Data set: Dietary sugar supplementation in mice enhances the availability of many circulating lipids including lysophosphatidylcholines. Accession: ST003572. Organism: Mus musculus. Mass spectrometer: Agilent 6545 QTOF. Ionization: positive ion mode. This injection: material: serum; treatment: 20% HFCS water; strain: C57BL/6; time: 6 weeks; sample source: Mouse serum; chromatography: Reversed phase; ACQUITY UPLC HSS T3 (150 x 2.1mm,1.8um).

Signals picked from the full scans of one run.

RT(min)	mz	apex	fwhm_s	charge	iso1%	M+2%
5.21	313.3	4.7e2	8	-	-	-
5.22	746.6	4.1e2	17	-	-	-
5.22	257.3	3.2e2	7	-	-	-
5.26	702.5	7.9e2	23	-	-	-
5.26	482.3	5.9e2	6	-	-	-
5.26	312.3	9.5e2	9	-	-	-
5.26	644.5	6.9e2	11	-	-	-
5.27	370.3	3.5e2	5	-	-	-
5.27	480.3	3.3e2	4	-	-	-
5.28	692.5	6.2e2	11	-	-	-
5.29	321.2	2.0e3	9	1	20	-
5.29	659.5	5.5e2	25	1	53	-
5.30	253.3	3.5e2	5	-	-	-
5.31	594.4	7.5e2	15	-	-	-
5.32	299.3	5.7e2	7	-	-	-
5.32	573.4	3.9e2	3	-	-	-
5.32	526.4	3.4e2	8	-	-	-
5.35	572.4	4.8e2	31	-	-	-
5.35	648.5	6.5e2	10	1	44	-
5.35	543.4	3.8e2	4	-	-	-
5.36	600.5	8.7e2	12	1	35	-
5.36	703.5	4.1e2	15	-	-	-
5.37	184.1	1.6e3	9	-	-	-
5.37	504.3	5.3e2	7	-	-	-
5.38	720.3	1.3e3	7	1	22	-
5.39	742.3	3.7e2	6	-	-	-
5.39	595.4	3.3e2	6	-	-	-
5.40	525.4	1.7e3	8	-	-	-
5.40	658.5	1.5e3	22	-	-	-
5.41	293.3	1.6e3	8	-	-	-
5.42	734.5	9.0e2	11	-	-	-
5.43	412.4	4.3e2	6	-	-	-
5.43	543.4	4.0e2	5	-	-	-
5.45	548.4	4.4e2	7	-	-	-
5.46	529.4	4.6e2	6	-	-	-
5.47	556.4	9.3e2	12	1	40	-
5.47	543.4	5.0e2	5	-	-	-
5.48	614.5	2.0e3	23	1	36	-
5.48	604.4	4.9e2	12	-	-	-
5.51	540.4	3.5e2	9	-	-	-
